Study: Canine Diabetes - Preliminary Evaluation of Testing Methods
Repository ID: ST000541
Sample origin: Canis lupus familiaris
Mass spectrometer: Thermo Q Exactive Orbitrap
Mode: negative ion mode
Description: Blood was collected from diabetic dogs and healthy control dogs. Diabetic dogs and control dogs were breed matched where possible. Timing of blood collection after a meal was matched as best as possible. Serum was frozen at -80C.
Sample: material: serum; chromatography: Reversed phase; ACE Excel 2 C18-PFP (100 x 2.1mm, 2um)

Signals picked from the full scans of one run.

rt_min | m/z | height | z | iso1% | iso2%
2.26 | 88.966 | 2.4e5 | - | - | -
2.27 | 99.009 | 2.3e5 | - | - | -
2.27 | 174.978 | 1.2e5 | - | - | -
2.27 | 228.996 | 3.8e5 | 1 | 7 | -
2.27 | 257.028 | 1.1e5 | - | - | -
2.27 | 195.811 | 7.0e4 | - | - | -
2.27 | 121.033 | 5.6e5 | - | - | -
2.27 | 305.019 | 8.3e4 | - | - | -
2.27 | 197.808 | 7.6e4 | - | - | -
2.28 | 73.029 | 4.3e5 | 1 | 3 | -
2.28 | 288.084 | 2.0e5 | - | - | -
2.28 | 243.048 | 4.6e5 | 1 | 12 | -
2.28 | 298.917 | 2.6e5 | - | - | -
2.28 | 88.899 | 1.2e5 | - | - | -
2.28 | 332.073 | 2.9e5 | 1 | 15 | -
2.28 | 278.055 | 9.0e4 | - | - | -
2.29 | 89.075 | 1.6e5 | - | - | -
2.29 | 378.079 | 7.6e4 | - | - | -
2.29 | 242.078 | 2.3e5 | 1 | 8 | -
2.29 | 346.125 | 2.1e5 | 1 | 12 | -
2.29 | 216.993 | 9.7e4 | - | - | -
2.30 | 186.965 | 2.2e5 | - | - | -
2.30 | 88.966 | 2.3e5 | - | - | -
2.30 | 85.029 | 1.7e5 | - | - | -
2.30 | 205.071 | 9.7e4 | - | - | -
2.30 | 320.977 | 2.6e5 | 1 | 8 | -
2.30 | 93.008 | 1.1e5 | - | - | -
2.30 | 222.999 | 7.7e4 | - | - | -
2.30 | 265.093 | 7.5e4 | - | - | -
2.31 | 90.992 | 6.4e5 | - | - | -
2.31 | 163.025 | 2.9e5 | - | - | -
2.31 | 207.087 | 2.6e5 | - | - | -
2.31 | 246.954 | 1.9e5 | - | - | -
2.31 | 119.035 | 1.5e5 | - | - | -
2.31 | 149.046 | 1.4e5 | - | - | -
2.31 | 278.980 | 1.3e5 | - | - | -
2.31 | 359.027 | 1.1e5 | - | - | -
2.31 | 259.007 | 8.8e4 | - | - | -
2.31 | 355.098 | 7.2e4 | - | - | -
2.31 | 143.032 | 4.0e5 | - | - | -
2.31 | 214.077 | 2.5e5 | - | - | -
2.31 | 231.045 | 2.2e5 | - | - | -
2.31 | 201.016 | 1.8e5 | - | - | -
2.31 | 283.103 | 1.1e5 | - | - | -
2.31 | 297.009 | 9.7e4 | - | - | -
2.31 | 276.988 | 4.0e5 | 1 | 6 | -
2.31 | 349.081 | 3.3e5 | 1 | 14 | -
2.31 | 193.010 | 2.2e5 | - | - | -
2.31 | 222.989 | 1.7e5 | - | - | -
2.31 | 261.007 | 1.3e5 | - | - | -
2.31 | 307.012 | 9.5e4 | - | - | -
2.31 | 175.025 | 9.1e4 | - | - | -
2.31 | 355.051 | 7.3e4 | - | - | -
2.32 | 160.999 | 5.5e5 | 1 | 4 | 40
2.32 | 335.030 | 2.3e5 | - | - | -
2.32 | 88.965 | 2.1e5 | - | - | -
2.32 | 297.056 | 1.8e5 | - | - | -
2.32 | 192.936 | 8.8e4 | - | - | -
2.32 | 417.069 | 8.7e4 | - | - | -
2.32 | 326.994 | 7.1e4 | - | - | -
2.32 | 102.028 | 7.0e4 | - | - | -
2.32 | 239.015 | 7.7e4 | - | - | -
2.33 | 283.005 | 8.0e4 | - | - | -
2.34 | 89.010 | 2.5e5 | - | - | -
2.34 | 202.964 | 1.6e5 | - | - | -
2.34 | 222.969 | 9.0e4 | - | - | -
2.34 | 232.903 | 2.8e5 | - | - | -
2.35 | 232.998 | 4.9e5 | 1 | 8 | -
2.35 | 249.109 | 1.2e5 | - | - | -
2.36 | 130.051 | 7.4e4 | - | - | -
2.37 | 102.056 | 4.1e5 | - | - | -
2.37 | 213.049 | 8.3e4 | - | - | -
2.38 | 88.965 | 2.3e5 | - | - | -
2.38 | 198.936 | 1.1e5 | - | - | -
2.38 | 190.928 | 2.1e5 | - | - | -
2.38 | 231.098 | 6.7e4 | - | - | -
2.39 | 146.939 | 1.5e5 | - | - | -
2.39 | 196.921 | 6.8e4 | - | - | -
2.40 | 263.003 | 9.8e4 | - | - | -
2.41 | 88.900 | 9.9e4 | - | - | -
2.41 | 89.077 | 8.0e4 | - | - | -
2.41 | 72.993 | 4.0e5 | 1 | 3 | -
2.42 | 219.014 | 1.6e5 | - | - | -
2.42 | 242.025 | 1.1e5 | - | - | -
2.42 | 97.004 | 1.0e5 | - | - | -
2.42 | 265.019 | 8.5e4 | - | - | -
2.42 | 100.988 | 1.8e5 | - | - | -
2.42 | 187.003 | 1.4e5 | - | - | -
2.43 | 152.023 | 1.9e5 | - | - | -
2.43 | 150.018 | 9.5e4 | - | - | -
2.43 | 214.022 | 8.6e4 | - | - | -
2.43 | 133.014 | 5.1e5 | - | - | -
2.43 | 148.955 | 2.7e5 | - | - | -
2.43 | 135.030 | 1.4e5 | - | - | -
2.43 | 131.999 | 8.7e4 | - | - | -
2.43 | 103.003 | 7.2e4 | - | - | -
2.43 | 174.077 | 4.2e5 | - | - | -
2.43 | 132.995 | 3.1e5 | - | - | -
2.43 | 266.945 | 8.1e4 | - | - | -
2.44 | 198.075 | 1.3e5 | - | - | -
